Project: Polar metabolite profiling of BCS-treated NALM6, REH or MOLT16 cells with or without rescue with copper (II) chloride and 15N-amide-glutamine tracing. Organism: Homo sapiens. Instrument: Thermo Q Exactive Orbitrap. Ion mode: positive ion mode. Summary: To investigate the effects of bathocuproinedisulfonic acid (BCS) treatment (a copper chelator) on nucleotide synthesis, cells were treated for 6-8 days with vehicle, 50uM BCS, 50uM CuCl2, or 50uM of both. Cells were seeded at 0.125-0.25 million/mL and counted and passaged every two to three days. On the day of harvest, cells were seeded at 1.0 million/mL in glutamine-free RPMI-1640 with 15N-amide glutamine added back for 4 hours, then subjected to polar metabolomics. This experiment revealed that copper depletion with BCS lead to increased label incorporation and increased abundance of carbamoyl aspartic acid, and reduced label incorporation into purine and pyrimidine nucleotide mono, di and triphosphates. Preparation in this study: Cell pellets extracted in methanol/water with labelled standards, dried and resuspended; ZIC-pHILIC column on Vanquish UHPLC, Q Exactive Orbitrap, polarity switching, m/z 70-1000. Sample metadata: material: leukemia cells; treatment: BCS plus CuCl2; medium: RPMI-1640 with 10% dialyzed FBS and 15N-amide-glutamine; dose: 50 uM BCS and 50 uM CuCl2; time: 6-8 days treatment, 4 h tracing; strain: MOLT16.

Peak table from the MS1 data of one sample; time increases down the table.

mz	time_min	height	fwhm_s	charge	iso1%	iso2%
461.358	11.23	1.6e5	14	-	-	-
280.065	11.23	1.4e5	19	-	-	-
277.066	11.23	1.4e5	28	-	-	-
317.060	11.23	1.2e5	16	-	-	-
155.082	11.23	1.2e5	88	-	-	-
437.091	11.23	1.1e5	36	-	-	-
590.011	11.23	9.7e4	12	-	-	-
504.110	11.23	8.5e4	20	-	-	-
85.040	11.26	6.2e5	6	-	-	-
99.068	11.26	2.6e5	18	-	-	-
335.071	11.26	2.0e5	17	-	-	-
251.087	11.26	1.6e5	39	-	-	-
86.084	11.26	1.1e5	17	-	-	-
382.077	11.28	1.6e5	13	-	-	-
363.066	11.33	1.7e5	18	-	-	-
128.144	11.33	1.0e5	20	-	-	-
247.092	11.41	1.3e5	42	-	-	-
529.989	11.41	1.1e5	18	-	-	-
181.025	11.41	1.1e5	9	-	-	-
307.065	11.41	9.8e4	14	-	-	-
295.049	11.41	9.3e4	34	-	-	-
124.082	11.43	4.8e5	12	-	-	-
375.113	11.43	1.8e5	12	-	-	-
441.079	11.43	1.6e5	34	-	-	-
365.068	11.43	1.4e5	20	-	-	-
360.112	11.43	1.1e5	17	-	-	-
391.043	11.43	1.0e5	17	-	-	-
306.100	11.46	1.3e5	18	-	-	-
117.066	11.48	2.1e5	9	-	-	-
75.055	11.48	1.7e5	23	-	-	-
100.039	11.48	1.0e5	42	-	-	-
119.090	11.48	8.9e4	116	-	-	-
102.066	11.51	1.5e5	11	-	-	-
484.276	11.51	1.0e5	20	-	-	-
166.091	11.53	1.0e5	22	-	-	-
327.079	11.56	5.4e5	17	-	-	-
102.128	11.56	2.0e5	9	-	-	-
350.155	11.56	1.8e5	18	-	-	-
90.092	11.56	8.6e4	130	-	-	-
88.076	11.58	8.4e5	145	-	-	-
231.097	11.58	4.1e5	25	-	-	-
104.071	11.58	3.7e5	107	-	-	-
222.097	11.58	2.2e5	22	-	-	-
343.053	11.58	1.0e5	15	-	-	-
161.092	11.58	8.8e4	22	-	-	-
295.112	11.58	8.5e4	27	-	-	-
242.641	11.63	6.1e5	20	2	30	-
217.082	11.63	1.1e5	15	-	-	-
187.001	11.63	9.6e4	7	-	-	-
209.077	11.63	8.5e4	36	-	-	-
431.092	11.63	8.4e4	42	-	-	-
246.001	11.66	7.0e5	27	-	-	-
181.009	11.66	6.3e5	9	-	-	-
529.972	11.66	5.8e5	13	-	-	-
448.119	11.66	5.0e5	12	1	14	-
252.993	11.66	4.8e5	12	-	-	-
334.076	11.66	4.8e5	15	-	-	-
337.087	11.66	4.0e5	13	-	-	-
451.119	11.66	3.6e5	12	-	-	-
246.985	11.66	3.3e5	18	-	-	-
361.087	11.66	2.6e5	12	-	-	-
330.028	11.66	2.4e5	13	-	-	-
359.069	11.66	2.3e5	10	-	-	-
447.018	11.66	2.3e5	7	-	-	-
251.027	11.66	2.2e5	9	-	-	-
134.045	11.66	2.1e5	24	-	-	-
221.077	11.66	2.0e5	28	-	-	-
204.050	11.66	1.9e5	24	-	-	-
482.997	11.66	1.8e5	9	-	-	-
329.045	11.66	1.8e5	40	-	-	-
334.984	11.66	1.6e5	9	-	-	-
645.129	11.66	1.5e5	10	-	-	-
271.053	11.66	1.5e5	33	-	-	-
470.113	11.66	1.4e5	19	-	-	-
316.065	11.66	1.3e5	19	-	-	-
462.992	11.66	1.1e5	9	-	-	-
234.041	11.66	1.1e5	25	-	-	-
484.129	11.66	9.9e4	18	-	-	-
196.983	11.66	9.8e4	10	-	-	-
477.099	11.66	9.8e4	27	-	-	-
324.091	11.66	9.8e4	19	-	-	-
234.077	11.66	9.3e4	15	-	-	-
194.118	11.66	9.0e4	389	-	-	-
143.045	11.66	8.7e4	36	-	-	-
306.081	11.66	8.6e4	28	-	-	-
333.085	11.66	8.6e4	18	-	-	-
446.034	11.66	8.4e4	30	-	-	-
389.080	11.66	8.2e4	18	-	-	-
449.103	11.68	2.0e5	18	-	-	-
425.083	11.68	1.4e5	15	-	-	-
148.074	11.71	8.2e5	25	-	-	-
122.097	11.71	5.2e5	236	-	-	-
192.051	11.71	5.2e5	30	-	-	-
236.124	11.71	3.2e5	16	-	-	-
174.040	11.71	3.1e5	28	-	-	-
469.129	11.71	2.6e5	16	-	-	-
437.104	11.71	2.4e5	13	-	-	-
474.085	11.71	2.1e5	16	-	-	-
191.067	11.71	1.9e5	24	-	-	-
156.029	11.71	1.5e5	25	-	-	-
